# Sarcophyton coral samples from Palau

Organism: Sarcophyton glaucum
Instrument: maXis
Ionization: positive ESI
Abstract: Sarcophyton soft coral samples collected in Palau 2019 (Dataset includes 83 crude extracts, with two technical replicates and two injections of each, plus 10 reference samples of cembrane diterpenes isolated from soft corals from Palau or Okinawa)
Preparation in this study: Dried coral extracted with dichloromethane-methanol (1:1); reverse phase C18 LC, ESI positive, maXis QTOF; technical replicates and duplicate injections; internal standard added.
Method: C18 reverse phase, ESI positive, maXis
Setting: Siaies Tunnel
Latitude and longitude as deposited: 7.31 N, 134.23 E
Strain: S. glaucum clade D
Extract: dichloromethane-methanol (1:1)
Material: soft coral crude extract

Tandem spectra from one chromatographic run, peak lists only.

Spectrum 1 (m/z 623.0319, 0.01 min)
289.9297 Th, 7
331.9439 Th, 9
351.9509 Th, 6
393.9634 Th, 20
413.9699 Th, 14
415.9662 Th, 11
455.9823 Th, 17
457.9796 Th, 6
475.9896 Th, 20
477.9848 Th, 31
540.0041 Th, 90
541.0060 Th, 10
558.0154 Th, 29
623.0318 Th, 100

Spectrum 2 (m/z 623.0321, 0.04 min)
289.9297 Th, 5
331.9430 Th, 9
351.9496 Th, 7
393.9639 Th, 19
413.9706 Th, 11
415.9667 Th, 11
455.9822 Th, 16
457.9780 Th, 5
475.9891 Th, 19
477.9861 Th, 31
540.0035 Th, 86
541.0067 Th, 9
558.0151 Th, 29
623.0316 Th, 100

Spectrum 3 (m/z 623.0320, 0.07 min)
289.9299 Th, 5
331.9429 Th, 8
351.9496 Th, 6
393.9635 Th, 19
413.9707 Th, 10
415.9663 Th, 9
455.9824 Th, 16
457.9783 Th, 5
475.9888 Th, 19
477.9847 Th, 33
540.0037 Th, 81
541.0049 Th, 9
558.0149 Th, 27
623.0317 Th, 100

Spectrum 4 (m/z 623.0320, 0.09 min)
289.9295 Th, 6
331.9436 Th, 9
351.9500 Th, 6
393.9633 Th, 19
413.9694 Th, 11
415.9656 Th, 10
455.9832 Th, 17
457.9776 Th, 4
475.9896 Th, 19
477.9858 Th, 30
540.0041 Th, 80
541.0073 Th, 9
558.0151 Th, 27
623.0316 Th, 100

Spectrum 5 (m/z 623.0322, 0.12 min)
289.9303 Th, 5
331.9422 Th, 10
351.9504 Th, 7
393.9627 Th, 19
413.9699 Th, 13
415.9656 Th, 11
455.9821 Th, 16
457.9792 Th, 5
475.9890 Th, 19
477.9850 Th, 34
540.0034 Th, 82
541.0054 Th, 9
558.0151 Th, 29
623.0320 Th, 100

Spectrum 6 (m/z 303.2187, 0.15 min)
93.0364 Th, 58
105.0371 Th, 59
119.0561 Th, 72
121.0710 Th, 41
133.0730 Th, 100
143.0598 Th, 55
145.0747 Th, 88
147.0907 Th, 67
159.0911 Th, 63
163.0864 Th, 55
171.0942 Th, 46
175.0883 Th, 71
227.1626 Th, 52
285.2039 Th, 48

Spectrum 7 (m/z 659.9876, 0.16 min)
325.2013 Th, 28
326.2029 Th, 11
327.2141 Th, 18
339.1835 Th, 30
341.1972 Th, 100
342.1993 Th, 22
343.2150 Th, 34
355.1792 Th, 22
355.2159 Th, 12
357.1570 Th, 8
357.1912 Th, 30
358.1967 Th, 8
359.2122 Th, 17
622.0160 Th, 8

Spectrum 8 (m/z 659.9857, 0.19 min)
325.2004 Th, 17
327.2171 Th, 26
339.1782 Th, 22
341.1966 Th, 100
342.2026 Th, 13
343.1732 Th, 10
343.2103 Th, 47
355.1775 Th, 27
355.2126 Th, 18
356.1798 Th, 18
357.1543 Th, 9
357.1937 Th, 20
359.2083 Th, 9
602.0226 Th, 21

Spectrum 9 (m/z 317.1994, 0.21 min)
105.0391 Th, 10
138.9463 Th, 10
154.9421 Th, 19
162.9692 Th, 23
182.9405 Th, 33
184.9392 Th, 13
188.9877 Th, 11
190.9679 Th, 23
200.9512 Th, 34
202.9514 Th, 15
218.9649 Th, 100
219.9659 Th, 24
220.9641 Th, 16
265.0103 Th, 10

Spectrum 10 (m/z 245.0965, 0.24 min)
118.0930 Th, 8
137.0433 Th, 28
150.0526 Th, 19
151.0598 Th, 8
155.0555 Th, 8
163.0618 Th, 6
168.0659 Th, 6
184.0624 Th, 20
186.0783 Th, 100
198.0582 Th, 7
199.0866 Th, 7
209.0722 Th, 10
230.0718 Th, 28
245.0964 Th, 47

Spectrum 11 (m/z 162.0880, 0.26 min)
58.0268 Th, 1
60.9898 Th, 1
75.0081 Th, 1
84.9950 Th, 1
86.0620 Th, 1
96.0475 Th, 1
102.0592 Th, 20
103.0071 Th, 4
103.0623 Th, 2
116.0765 Th, 3
130.0570 Th, 2
146.0524 Th, 1
160.0715 Th, 1
162.0882 Th, 100

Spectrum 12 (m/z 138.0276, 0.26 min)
64.9999 Th, 5
67.0144 Th, 1
77.9975 Th, 12
79.0054 Th, 8
80.0120 Th, 2
92.0159 Th, 39
93.0230 Th, 17
94.0315 Th, 54
95.0352 Th, 3
96.0113 Th, 9
110.0290 Th, 16
125.0181 Th, 3
136.0130 Th, 3
138.0275 Th, 100

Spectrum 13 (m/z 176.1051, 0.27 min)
75.0062 Th, 6
82.0303 Th, 8
83.0382 Th, 9
84.0455 Th, 5
84.9933 Th, 28
98.0635 Th, 20
114.0614 Th, 27
117.0244 Th, 8
127.0351 Th, 8
128.0797 Th, 11
129.0788 Th, 4
142.0591 Th, 7
174.0895 Th, 100
176.1057 Th, 44

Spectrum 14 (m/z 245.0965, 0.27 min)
137.0439 Th, 34
138.0504 Th, 6
150.0528 Th, 20
151.0597 Th, 8
155.0558 Th, 8
183.0546 Th, 7
184.0618 Th, 25
185.0684 Th, 7
186.0782 Th, 100
187.0815 Th, 8
199.0864 Th, 6
209.0717 Th, 11
230.0720 Th, 28
245.0961 Th, 45

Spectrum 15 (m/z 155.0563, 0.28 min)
68.0111 Th, 4
95.0267 Th, 21
109.0448 Th, 100
110.0523 Th, 61
111.0580 Th, 7
137.0430 Th, 11
155.0561 Th, 39

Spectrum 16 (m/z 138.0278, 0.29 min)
65.0010 Th, 3
77.9975 Th, 14
79.0050 Th, 5
92.0154 Th, 42
93.0229 Th, 18
94.0314 Th, 59
95.0343 Th, 5
96.0110 Th, 9
110.0044 Th, 4
110.0291 Th, 12
119.0056 Th, 3
125.0178 Th, 3
136.0130 Th, 4
138.0279 Th, 100

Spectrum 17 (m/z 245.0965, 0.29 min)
137.0441 Th, 28
138.0482 Th, 6
150.0526 Th, 20
151.0583 Th, 9
155.0565 Th, 9
163.0628 Th, 8
183.0542 Th, 10
184.0624 Th, 23
185.0686 Th, 6
186.0782 Th, 100
199.0506 Th, 8
209.0709 Th, 15
230.0714 Th, 31
245.0960 Th, 42

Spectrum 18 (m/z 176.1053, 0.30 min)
84.9920 Th, 15
91.0196 Th, 10
92.8670 Th, 11
108.0504 Th, 15
114.0610 Th, 23
117.0272 Th, 11
128.0774 Th, 20
131.0409 Th, 22
132.0184 Th, 13
132.0521 Th, 16
144.0547 Th, 33
160.0511 Th, 12
174.0894 Th, 100
176.1040 Th, 36

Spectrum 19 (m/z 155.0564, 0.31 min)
68.0112 Th, 4
95.0268 Th, 23
109.0449 Th, 100
110.0521 Th, 64
111.0576 Th, 8
137.0436 Th, 9
155.0562 Th, 42

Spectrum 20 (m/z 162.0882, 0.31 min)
91.0200 Th, 7
102.0595 Th, 16
103.0069 Th, 5
115.0237 Th, 9
116.0272 Th, 4
116.0749 Th, 5
117.0381 Th, 10
130.0556 Th, 4
143.0461 Th, 23
144.0545 Th, 50
145.0599 Th, 4
155.0378 Th, 5
160.0714 Th, 4
162.0883 Th, 100

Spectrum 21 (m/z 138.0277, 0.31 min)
64.9991 Th, 6
66.0072 Th, 2
77.9977 Th, 17
79.0053 Th, 14
80.0143 Th, 2
92.0156 Th, 46
93.0231 Th, 17
94.0314 Th, 54
95.0348 Th, 3
96.0119 Th, 8
110.0287 Th, 14
125.0191 Th, 2
136.0117 Th, 4
138.0272 Th, 100

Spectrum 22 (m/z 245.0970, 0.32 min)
137.0440 Th, 41
150.0532 Th, 17
151.0604 Th, 10
155.0560 Th, 11
163.0629 Th, 7
168.0649 Th, 8
184.0625 Th, 24
186.0781 Th, 100
187.0806 Th, 9
209.0731 Th, 10
212.1427 Th, 9
214.1623 Th, 15
230.0714 Th, 29
245.0965 Th, 47

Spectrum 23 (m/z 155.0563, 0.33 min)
68.0112 Th, 5
95.0270 Th, 20
109.0448 Th, 100
110.0527 Th, 52
111.0580 Th, 6
137.0430 Th, 8
155.0562 Th, 38

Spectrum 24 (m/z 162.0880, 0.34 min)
58.0278 Th, 4
60.9907 Th, 3
102.0589 Th, 15
103.0038 Th, 5
115.0250 Th, 2
117.0401 Th, 2
133.0464 Th, 3
136.9987 Th, 3
142.0405 Th, 2
143.0475 Th, 11
144.0525 Th, 18
145.0592 Th, 3
162.0880 Th, 100

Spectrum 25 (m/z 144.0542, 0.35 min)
77.0025 Th, 3
91.0203 Th, 11
95.0162 Th, 4
102.0142 Th, 5
103.0227 Th, 18
115.0239 Th, 33
116.0281 Th, 6
117.0373 Th, 14
118.0335 Th, 6
127.0251 Th, 8
128.0217 Th, 15
129.0267 Th, 5
142.0387 Th, 13
144.0537 Th, 100

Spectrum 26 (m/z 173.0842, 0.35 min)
90.8693 Th, 2
103.0217 Th, 3
115.0239 Th, 3
117.0396 Th, 3
128.0214 Th, 4
143.0465 Th, 11
144.0541 Th, 100
145.0575 Th, 11
155.0358 Th, 3

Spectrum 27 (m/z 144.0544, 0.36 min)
77.0028 Th, 13
91.0203 Th, 13
103.0223 Th, 19
105.0119 Th, 4
115.0237 Th, 35
116.0321 Th, 6
117.0354 Th, 9
121.9899 Th, 5
127.0245 Th, 7
128.0217 Th, 21
129.0273 Th, 4
136.9969 Th, 4
142.0380 Th, 7
144.0536 Th, 100

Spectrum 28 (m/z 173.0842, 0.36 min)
90.8690 Th, 3
103.0221 Th, 4
115.0234 Th, 3
117.0337 Th, 3
128.0223 Th, 2
130.0364 Th, 2
143.0465 Th, 14
144.0540 Th, 100
145.0573 Th, 12
155.0368 Th, 3

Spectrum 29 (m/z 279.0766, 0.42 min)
92.0156 Th, 26
93.0211 Th, 4
108.0132 Th, 63
109.0156 Th, 4
122.0415 Th, 10
124.0578 Th, 100
125.0602 Th, 7
155.9862 Th, 48
156.9900 Th, 4
186.0116 Th, 40
187.0140 Th, 4
204.0237 Th, 61
213.0937 Th, 25
279.0766 Th, 17

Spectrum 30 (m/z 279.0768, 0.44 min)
92.0157 Th, 32
95.0265 Th, 5
108.0130 Th, 66
109.0164 Th, 4
110.0277 Th, 4
122.0418 Th, 8
124.0577 Th, 100
125.0606 Th, 7
155.9861 Th, 45
186.0113 Th, 37
204.0234 Th, 51
205.0251 Th, 3
213.0945 Th, 21
279.0769 Th, 10

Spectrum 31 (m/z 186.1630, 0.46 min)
84.9241 Th, 11
98.0272 Th, 5
116.9400 Th, 6
141.0285 Th, 7
143.0571 Th, 5
168.0448 Th, 100
169.0482 Th, 17

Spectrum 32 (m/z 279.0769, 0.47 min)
92.0155 Th, 36
95.0270 Th, 5
107.0281 Th, 4
108.0131 Th, 60
109.0164 Th, 5
110.0288 Th, 4
122.0423 Th, 12
124.0580 Th, 100
125.0617 Th, 8
155.9863 Th, 41
186.0111 Th, 29
204.0233 Th, 48
213.0945 Th, 22
279.0765 Th, 16

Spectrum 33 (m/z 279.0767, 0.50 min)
84.9232 Th, 13
92.0146 Th, 10
105.0386 Th, 8
108.0129 Th, 68
124.0576 Th, 100
125.0418 Th, 16
145.0766 Th, 7
146.9860 Th, 7
155.9860 Th, 51
186.0100 Th, 24
194.9201 Th, 9
204.0233 Th, 72
213.0943 Th, 16
279.0766 Th, 15

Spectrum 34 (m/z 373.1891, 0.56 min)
100.9405 Th, 8
121.0365 Th, 7
230.9429 Th, 7
247.9190 Th, 14
269.9213 Th, 8
271.9195 Th, 9
288.9738 Th, 7
297.9780 Th, 14
307.9845 Th, 8
313.9248 Th, 11
355.9484 Th, 12
371.1719 Th, 13
371.2113 Th, 12
373.1912 Th, 100

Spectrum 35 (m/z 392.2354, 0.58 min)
119.0560 Th, 18
131.0574 Th, 12
147.0545 Th, 21
162.0419 Th, 20
164.0216 Th, 12
175.0527 Th, 17
189.0699 Th, 12
234.1301 Th, 11
241.1053 Th, 13
332.2118 Th, 32
346.1915 Th, 100
347.1938 Th, 15
360.2074 Th, 12
392.2344 Th, 15

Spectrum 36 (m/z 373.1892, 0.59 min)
58.9222 Th, 7
123.0154 Th, 5
143.0573 Th, 6
186.0824 Th, 6
225.0639 Th, 4
254.9091 Th, 4
313.9316 Th, 6
317.1630 Th, 5
332.9272 Th, 4
339.1832 Th, 9
353.9409 Th, 5
356.2451 Th, 7
371.1761 Th, 12
373.1905 Th, 100

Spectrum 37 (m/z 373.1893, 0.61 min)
100.9391 Th, 7
131.0566 Th, 3
161.0730 Th, 4
191.0813 Th, 4
247.9177 Th, 5
270.9656 Th, 3
291.9272 Th, 4
297.9737 Th, 4
311.9365 Th, 4
317.1575 Th, 5
355.9389 Th, 3
357.1989 Th, 3
371.1750 Th, 12
373.1887 Th, 100

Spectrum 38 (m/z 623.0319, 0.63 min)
289.9297 Th, 6
331.9425 Th, 10
351.9496 Th, 8
393.9626 Th, 19
413.9705 Th, 12
415.9659 Th, 12
455.9818 Th, 16
457.9780 Th, 5
475.9897 Th, 20
477.9855 Th, 30
540.0040 Th, 90
541.0081 Th, 9
558.0149 Th, 28
623.0325 Th, 100

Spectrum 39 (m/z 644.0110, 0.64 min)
307.1381 Th, 7
325.1669 Th, 7
325.2033 Th, 100
326.2048 Th, 29
327.1776 Th, 8
327.2166 Th, 73
328.2223 Th, 17
339.1848 Th, 21
340.1780 Th, 8
341.2059 Th, 17
373.2064 Th, 6
518.0083 Th, 6
602.0262 Th, 25
644.0117 Th, 23

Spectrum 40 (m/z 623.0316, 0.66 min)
289.9295 Th, 6
331.9427 Th, 11
351.9501 Th, 8
393.9633 Th, 19
413.9708 Th, 13
415.9670 Th, 12
455.9829 Th, 17
457.9801 Th, 5
475.9906 Th, 19
477.9854 Th, 34
540.0040 Th, 83
541.0081 Th, 10
558.0157 Th, 30
623.0321 Th, 100

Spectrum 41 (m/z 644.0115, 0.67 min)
325.2025 Th, 100
326.2043 Th, 36
327.2173 Th, 91
328.2215 Th, 21
329.2350 Th, 8
339.1851 Th, 17
340.1867 Th, 16
341.1992 Th, 15
342.2039 Th, 6
343.2156 Th, 9
387.1762 Th, 7
602.0204 Th, 32
603.0241 Th, 8
644.0127 Th, 40

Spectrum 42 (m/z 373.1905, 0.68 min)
133.0720 Th, 6
229.9036 Th, 7
246.9066 Th, 6
247.9196 Th, 7
274.9205 Th, 7
297.1635 Th, 6
297.9771 Th, 8
313.9294 Th, 8
327.9487 Th, 8
351.9442 Th, 6
353.9482 Th, 8
355.1792 Th, 10
371.1726 Th, 31
373.1898 Th, 100

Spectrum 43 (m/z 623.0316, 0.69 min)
289.9286 Th, 8
331.9428 Th, 11
351.9509 Th, 8
393.9635 Th, 21
413.9701 Th, 14
415.9655 Th, 11
455.9828 Th, 18
457.9783 Th, 5
475.9891 Th, 19
477.9852 Th, 34
540.0037 Th, 86
541.0056 Th, 9
558.0151 Th, 31
623.0317 Th, 100

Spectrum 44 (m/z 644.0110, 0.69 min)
325.2035 Th, 80
326.2076 Th, 22
327.2192 Th, 100
328.2221 Th, 24
339.1808 Th, 23
341.2005 Th, 23
342.1965 Th, 5
390.0412 Th, 4
540.0055 Th, 4
554.0511 Th, 4
602.0227 Th, 35
603.0184 Th, 6
644.0066 Th, 49

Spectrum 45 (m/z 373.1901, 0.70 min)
58.9192 Th, 4
107.0550 Th, 4
119.0569 Th, 4
144.0643 Th, 4
173.0737 Th, 4
195.0148 Th, 3
215.0822 Th, 3
229.9063 Th, 3
247.9147 Th, 7
301.1631 Th, 3
355.1754 Th, 4
355.9460 Th, 4
371.1727 Th, 11
373.1900 Th, 100

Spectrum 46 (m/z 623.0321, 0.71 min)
289.9294 Th, 6
331.9425 Th, 11
351.9491 Th, 7
393.9620 Th, 21
413.9702 Th, 12
415.9655 Th, 12
455.9819 Th, 18
457.9783 Th, 5
475.9898 Th, 19
477.9846 Th, 37
540.0036 Th, 87
541.0072 Th, 10
558.0152 Th, 28
623.0314 Th, 100

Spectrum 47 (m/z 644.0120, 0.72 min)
325.2025 Th, 100
326.2066 Th, 30
327.2172 Th, 89
328.2214 Th, 34
329.2296 Th, 8
339.1812 Th, 37
341.1974 Th, 25
342.1981 Th, 7
343.2088 Th, 18
359.1753 Th, 10
373.1939 Th, 6
602.0244 Th, 32
623.0375 Th, 6
644.0124 Th, 57

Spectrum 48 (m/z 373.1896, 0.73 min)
58.9237 Th, 4
120.9457 Th, 6
169.0779 Th, 4
243.9170 Th, 5
247.9154 Th, 4
308.9822 Th, 4
313.9274 Th, 5
330.9449 Th, 4
331.9428 Th, 6
353.9464 Th, 8
355.1732 Th, 4
357.1564 Th, 5
371.1745 Th, 11
373.1878 Th, 100

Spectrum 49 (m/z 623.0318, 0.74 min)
289.9304 Th, 6
331.9436 Th, 11
351.9509 Th, 7
393.9631 Th, 20
413.9699 Th, 13
415.9671 Th, 11
455.9823 Th, 17
457.9780 Th, 5
475.9879 Th, 20
477.9848 Th, 35
540.0038 Th, 84
541.0058 Th, 10
558.0148 Th, 29
623.0317 Th, 100

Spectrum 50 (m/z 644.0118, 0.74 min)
293.0915 Th, 5
325.2011 Th, 100
326.2056 Th, 27
327.2168 Th, 94
328.2275 Th, 21
339.1794 Th, 14
341.1961 Th, 29
342.2048 Th, 7
343.1742 Th, 5
343.2141 Th, 6
359.1774 Th, 6
602.0232 Th, 38
603.0279 Th, 8
644.0101 Th, 38

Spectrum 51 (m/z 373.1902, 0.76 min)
119.0543 Th, 6
120.0615 Th, 6
133.0740 Th, 11
145.0749 Th, 7
229.9047 Th, 9
247.9189 Th, 9
271.9197 Th, 9
295.9849 Th, 6
307.9862 Th, 6
331.9424 Th, 7
353.9525 Th, 11
357.1619 Th, 6
371.1786 Th, 18
373.1898 Th, 100

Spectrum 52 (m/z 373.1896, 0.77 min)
121.0332 Th, 12
168.9486 Th, 8
173.0717 Th, 15
229.9054 Th, 11
246.8968 Th, 7
247.9185 Th, 21
254.9144 Th, 8
270.9628 Th, 7
271.9189 Th, 7
290.9151 Th, 7
355.9404 Th, 13
371.1748 Th, 22
371.2104 Th, 8
373.1894 Th, 100

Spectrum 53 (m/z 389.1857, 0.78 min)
117.0392 Th, 5
157.0755 Th, 4
175.0889 Th, 5
187.0892 Th, 4
213.1066 Th, 5
241.1015 Th, 4
273.1311 Th, 8
275.1130 Th, 9
341.1668 Th, 11
359.1791 Th, 8
371.1836 Th, 6
373.1951 Th, 4
387.1709 Th, 14
389.1858 Th, 100

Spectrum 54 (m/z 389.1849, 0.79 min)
84.9237 Th, 6
105.0374 Th, 6
145.0726 Th, 5
159.0913 Th, 8
173.0697 Th, 5
175.0887 Th, 5
273.1350 Th, 6
341.1679 Th, 10
359.1764 Th, 8
371.1804 Th, 8
373.1851 Th, 9
373.9544 Th, 6
387.1708 Th, 22
389.1854 Th, 100

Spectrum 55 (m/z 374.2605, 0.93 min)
100.9375 Th, 11
105.0391 Th, 21
121.0717 Th, 13
130.9719 Th, 11
135.0916 Th, 13
157.0752 Th, 11
159.0933 Th, 13
169.0781 Th, 12
173.1065 Th, 11
247.9166 Th, 21
290.9122 Th, 11
335.9380 Th, 12
372.1749 Th, 19
374.2614 Th, 100

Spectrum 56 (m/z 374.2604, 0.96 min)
93.0365 Th, 9
100.9388 Th, 13
119.0542 Th, 8
131.0600 Th, 11
133.0717 Th, 11
145.0731 Th, 9
173.0711 Th, 8
177.0677 Th, 8
247.9165 Th, 17
269.9194 Th, 8
355.1844 Th, 9
356.2497 Th, 9
372.1860 Th, 9
374.2607 Th, 100

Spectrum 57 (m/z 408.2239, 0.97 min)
91.0216 Th, 8
107.0554 Th, 6
119.0575 Th, 5
135.0903 Th, 6
145.0730 Th, 6
157.0747 Th, 5
179.0410 Th, 4
354.2310 Th, 5
390.2116 Th, 100
391.2152 Th, 31
392.2098 Th, 32
393.2108 Th, 6
405.1803 Th, 7
406.1870 Th, 5

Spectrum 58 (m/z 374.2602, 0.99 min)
93.0377 Th, 11
105.0382 Th, 10
119.0567 Th, 14
131.0561 Th, 12
145.0767 Th, 12
151.0489 Th, 15
166.0632 Th, 23
167.0668 Th, 10
171.0935 Th, 13
177.0665 Th, 19
213.1084 Th, 16
297.9731 Th, 13
355.1778 Th, 20
374.2607 Th, 100

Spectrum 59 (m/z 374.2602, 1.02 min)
105.0384 Th, 22
107.0542 Th, 17
131.0558 Th, 13
145.0744 Th, 16
149.0740 Th, 13
159.0925 Th, 14
166.0622 Th, 13
177.0646 Th, 12
289.9682 Th, 12
297.9754 Th, 17
313.9285 Th, 14
355.1818 Th, 13
372.1712 Th, 20
374.2594 Th, 100

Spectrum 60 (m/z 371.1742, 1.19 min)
105.0389 Th, 19
118.9507 Th, 15
166.0641 Th, 18
189.0685 Th, 17
219.0795 Th, 13
247.9159 Th, 23
269.9203 Th, 14
288.9186 Th, 23
290.9130 Th, 15
353.1640 Th, 26
355.1772 Th, 21
355.9432 Th, 21
369.1978 Th, 18
371.1746 Th, 100

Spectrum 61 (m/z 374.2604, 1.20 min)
93.0360 Th, 17
105.0375 Th, 15
119.0566 Th, 12
120.9490 Th, 13
145.0734 Th, 21
147.0946 Th, 12
166.0608 Th, 22
167.0672 Th, 18
171.0922 Th, 15
173.0740 Th, 14
177.0680 Th, 33
201.1085 Th, 14
355.9446 Th, 16
374.2586 Th, 100

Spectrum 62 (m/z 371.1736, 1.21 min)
58.9171 Th, 20
105.0383 Th, 21
107.0546 Th, 21
121.0712 Th, 21
173.0705 Th, 21
177.0659 Th, 42
229.9038 Th, 19
248.9623 Th, 18
271.9178 Th, 26
308.9799 Th, 19
333.9368 Th, 18
355.1821 Th, 26
369.1924 Th, 38
371.1745 Th, 100

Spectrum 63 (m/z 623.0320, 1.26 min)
289.9294 Th, 5
331.9433 Th, 8
351.9488 Th, 7
393.9630 Th, 17
413.9701 Th, 12
415.9655 Th, 10
455.9819 Th, 14
457.9782 Th, 5
475.9884 Th, 18
477.9852 Th, 31
540.0047 Th, 80
541.0071 Th, 9
558.0146 Th, 26
623.0320 Th, 100

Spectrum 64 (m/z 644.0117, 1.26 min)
301.1287 Th, 4
325.2027 Th, 100
326.1990 Th, 16
327.2186 Th, 85
328.2243 Th, 23
329.2289 Th, 4
339.1830 Th, 11
341.1982 Th, 20
342.2006 Th, 5
343.2123 Th, 5
602.0212 Th, 42
603.0259 Th, 5
622.0368 Th, 10
644.0101 Th, 43

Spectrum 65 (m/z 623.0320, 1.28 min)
289.9305 Th, 7
331.9430 Th, 11
351.9500 Th, 7
393.9632 Th, 22
413.9708 Th, 14
415.9659 Th, 14
455.9826 Th, 18
457.9782 Th, 6
475.9903 Th, 23
477.9850 Th, 37
540.0038 Th, 91
541.0072 Th, 12
558.0144 Th, 32
623.0320 Th, 100

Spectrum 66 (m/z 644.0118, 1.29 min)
325.2038 Th, 99
326.2036 Th, 22
327.2177 Th, 100
328.2244 Th, 21
339.1804 Th, 19
340.1774 Th, 5
341.2002 Th, 16
343.2172 Th, 8
355.1797 Th, 4
359.2067 Th, 5
602.0234 Th, 32
603.0272 Th, 7
622.0295 Th, 10
644.0121 Th, 40

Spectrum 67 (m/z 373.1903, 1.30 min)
100.9406 Th, 6
120.9480 Th, 7
147.0536 Th, 7
167.9791 Th, 7
245.9223 Th, 8
246.9024 Th, 8
247.9155 Th, 7
311.9421 Th, 8
313.9428 Th, 7
331.9401 Th, 10
353.9463 Th, 8
355.9383 Th, 7
371.1748 Th, 38
373.1888 Th, 100

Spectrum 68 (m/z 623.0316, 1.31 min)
289.9297 Th, 6
331.9430 Th, 12
351.9508 Th, 8
393.9629 Th, 21
413.9699 Th, 14
415.9656 Th, 13
455.9820 Th, 19
457.9792 Th, 5
475.9893 Th, 21
477.9855 Th, 36
540.0039 Th, 91
541.0068 Th, 11
558.0143 Th, 33
623.0319 Th, 100

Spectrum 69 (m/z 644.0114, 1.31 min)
325.0255 Th, 3
325.2030 Th, 100
326.2086 Th, 9
327.2208 Th, 56
328.2184 Th, 18
331.1388 Th, 4
339.1816 Th, 12
341.1964 Th, 16
343.1780 Th, 6
519.9957 Th, 4
582.0104 Th, 7
602.0266 Th, 37
622.0292 Th, 5
644.0066 Th, 31

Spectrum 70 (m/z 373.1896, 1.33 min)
100.9383 Th, 7
105.0379 Th, 7
119.0552 Th, 7
138.9606 Th, 8
143.0608 Th, 6
149.0699 Th, 6
228.9568 Th, 6
247.9179 Th, 9
269.9273 Th, 9
271.9120 Th, 8
297.9766 Th, 7
355.1779 Th, 6
371.1716 Th, 18
373.1897 Th, 100

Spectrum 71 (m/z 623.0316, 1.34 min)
289.9300 Th, 5
331.9429 Th, 10
351.9492 Th, 7
393.9625 Th, 19
413.9696 Th, 12
415.9663 Th, 11
455.9823 Th, 17
457.9794 Th, 6
475.9889 Th, 19
477.9845 Th, 36
540.0036 Th, 88
541.0062 Th, 11
558.0151 Th, 28
623.0318 Th, 100

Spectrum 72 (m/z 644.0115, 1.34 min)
325.1673 Th, 6
325.2016 Th, 77
326.2053 Th, 29
327.2186 Th, 100
328.2234 Th, 21
339.1816 Th, 21
341.2008 Th, 25
342.2028 Th, 4
343.2166 Th, 8
357.2059 Th, 7
602.0187 Th, 19
603.0259 Th, 6
622.0352 Th, 12
644.0120 Th, 50

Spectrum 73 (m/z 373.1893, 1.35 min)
100.9382 Th, 13
118.9510 Th, 6
120.9469 Th, 7
123.0875 Th, 7
171.0914 Th, 8
175.0876 Th, 9
186.9451 Th, 6
227.1544 Th, 7
247.9146 Th, 13
296.9205 Th, 8
331.9501 Th, 8
337.9911 Th, 7
371.1763 Th, 38
373.1902 Th, 100

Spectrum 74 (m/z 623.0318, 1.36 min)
289.9301 Th, 6
331.9435 Th, 9
351.9503 Th, 6
393.9625 Th, 19
413.9704 Th, 11
415.9665 Th, 11
455.9824 Th, 17
457.9776 Th, 5
475.9888 Th, 19
477.9850 Th, 31
540.0037 Th, 84
541.0079 Th, 9
558.0147 Th, 29
623.0319 Th, 100

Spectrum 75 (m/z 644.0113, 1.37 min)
325.2014 Th, 100
326.2060 Th, 25
327.2162 Th, 84
328.2236 Th, 30
339.1813 Th, 31
340.1871 Th, 7
341.1636 Th, 5
341.1978 Th, 22
342.2015 Th, 9
343.2156 Th, 6
602.0254 Th, 36
603.0351 Th, 5
622.0279 Th, 7
644.0090 Th, 56

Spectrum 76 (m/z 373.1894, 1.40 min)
133.0717 Th, 7
166.9957 Th, 7
175.0520 Th, 7
229.9025 Th, 7
243.9233 Th, 7
246.9023 Th, 6
247.9169 Th, 12
268.9155 Th, 6
297.9814 Th, 5
311.9495 Th, 7
316.9640 Th, 5
355.9370 Th, 6
371.1758 Th, 33
373.1888 Th, 100

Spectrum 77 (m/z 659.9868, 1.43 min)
325.2036 Th, 38
327.2193 Th, 37
339.1806 Th, 14
340.1869 Th, 11
341.1996 Th, 100
342.1999 Th, 20
343.1771 Th, 11
343.2171 Th, 18
355.1815 Th, 17
355.2156 Th, 10
356.1849 Th, 11
357.1936 Th, 38
359.2071 Th, 19
622.0314 Th, 9

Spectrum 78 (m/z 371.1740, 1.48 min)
79.0179 Th, 7
120.9457 Th, 8
137.0691 Th, 6
229.9036 Th, 13
247.9167 Th, 12
270.9094 Th, 7
276.9702 Th, 8
308.9781 Th, 8
332.9420 Th, 7
353.9429 Th, 6
354.1661 Th, 7
355.9411 Th, 9
369.1635 Th, 7
371.1745 Th, 100

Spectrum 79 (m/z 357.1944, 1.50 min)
131.0580 Th, 9
144.0646 Th, 6
145.0694 Th, 6
159.0489 Th, 4
159.0937 Th, 4
173.1064 Th, 4
174.0772 Th, 4
203.0859 Th, 4
266.9057 Th, 7
317.1517 Th, 4
339.1806 Th, 5
355.1772 Th, 20
355.2140 Th, 25
357.1941 Th, 100

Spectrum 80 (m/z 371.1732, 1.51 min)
58.9199 Th, 7
119.0573 Th, 6
189.0826 Th, 5
247.9143 Th, 9
259.1132 Th, 5
297.9858 Th, 6
316.9303 Th, 5
329.9435 Th, 5
331.9441 Th, 5
353.9473 Th, 5
355.9419 Th, 11
369.1551 Th, 6
369.1985 Th, 8
371.1735 Th, 100

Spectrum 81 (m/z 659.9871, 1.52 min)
325.2075 Th, 31
327.2206 Th, 32
339.1819 Th, 18
341.1980 Th, 67
342.2030 Th, 29
343.2154 Th, 39
345.2204 Th, 10
355.1788 Th, 34
355.2147 Th, 11
356.1737 Th, 9
357.1939 Th, 100
358.2012 Th, 26
359.2038 Th, 13
602.0231 Th, 10

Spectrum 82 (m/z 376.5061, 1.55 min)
119.0559 Th, 26
130.9723 Th, 27
131.0575 Th, 31
137.0681 Th, 21
151.0839 Th, 32
159.0910 Th, 44
163.0551 Th, 26
175.0875 Th, 20
187.0908 Th, 20
203.0887 Th, 24
339.1794 Th, 52
359.1786 Th, 32
374.1932 Th, 100
374.2600 Th, 92

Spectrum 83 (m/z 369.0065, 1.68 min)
95.0145 Th, 56
109.0326 Th, 52
120.9465 Th, 62
138.9636 Th, 50
165.0281 Th, 52
171.0905 Th, 60
177.0680 Th, 100
196.0996 Th, 50
224.9238 Th, 67
288.9695 Th, 55
297.9748 Th, 62
315.1470 Th, 64
327.2146 Th, 51
334.9314 Th, 68

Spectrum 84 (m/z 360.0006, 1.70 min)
105.0359 Th, 10
107.0527 Th, 7
135.0535 Th, 8
145.0752 Th, 8
149.0710 Th, 8
159.0913 Th, 14
163.1237 Th, 9
175.0866 Th, 7
181.0828 Th, 8
271.1192 Th, 7
341.1890 Th, 7
343.1745 Th, 11
357.1943 Th, 100
358.1964 Th, 58

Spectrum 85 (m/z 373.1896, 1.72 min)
107.0551 Th, 2
177.0664 Th, 4
247.9169 Th, 4
269.9247 Th, 3
271.9142 Th, 4
290.9152 Th, 3
297.9732 Th, 4
315.1488 Th, 4
331.9433 Th, 4
353.1601 Th, 2
355.1799 Th, 2
355.9420 Th, 4
371.1750 Th, 9
373.1904 Th, 100

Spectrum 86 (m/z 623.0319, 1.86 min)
289.9294 Th, 7
331.9440 Th, 11
351.9503 Th, 9
393.9630 Th, 21
413.9703 Th, 14
415.9664 Th, 13
455.9832 Th, 18
457.9781 Th, 6
475.9895 Th, 22
477.9853 Th, 38
540.0038 Th, 89
541.0083 Th, 10
558.0154 Th, 29
623.0318 Th, 100

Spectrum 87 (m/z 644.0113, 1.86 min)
325.2021 Th, 100
326.2050 Th, 21
327.2176 Th, 81
328.2220 Th, 14
339.1849 Th, 10
341.1953 Th, 25
342.2041 Th, 4
343.2141 Th, 9
355.1777 Th, 4
357.1965 Th, 4
484.8585 Th, 4
518.0126 Th, 3
602.0162 Th, 25
644.0123 Th, 53

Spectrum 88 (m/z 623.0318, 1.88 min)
289.9301 Th, 5
331.9437 Th, 10
351.9494 Th, 8
393.9625 Th, 20
413.9703 Th, 12
415.9657 Th, 12
455.9820 Th, 17
457.9775 Th, 6
475.9890 Th, 18
477.9846 Th, 34
540.0035 Th, 87
541.0066 Th, 10
558.0150 Th, 28
623.0323 Th, 100

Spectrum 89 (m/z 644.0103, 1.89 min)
309.2194 Th, 5
325.1638 Th, 5
325.2015 Th, 100
326.2077 Th, 23
327.2186 Th, 90
328.2218 Th, 28
329.2268 Th, 5
339.1820 Th, 18
341.2002 Th, 14
342.1968 Th, 4
343.2178 Th, 4
602.0238 Th, 28
622.0278 Th, 7
644.0121 Th, 43

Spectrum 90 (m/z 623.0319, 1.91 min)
289.9297 Th, 5
331.9428 Th, 10
351.9500 Th, 6
393.9627 Th, 17
413.9706 Th, 12
415.9654 Th, 11
455.9827 Th, 14
457.9772 Th, 5
475.9891 Th, 18
477.9848 Th, 32
540.0035 Th, 79
541.0056 Th, 8
558.0156 Th, 26
623.0317 Th, 100

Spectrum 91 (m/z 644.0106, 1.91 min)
325.2029 Th, 94
326.2069 Th, 31
327.1784 Th, 6
327.2186 Th, 100
328.2223 Th, 34
329.1272 Th, 6
329.2337 Th, 10
337.1663 Th, 6
339.1795 Th, 20
340.1949 Th, 7
341.2007 Th, 20
602.0212 Th, 44
622.0432 Th, 6
644.0095 Th, 46
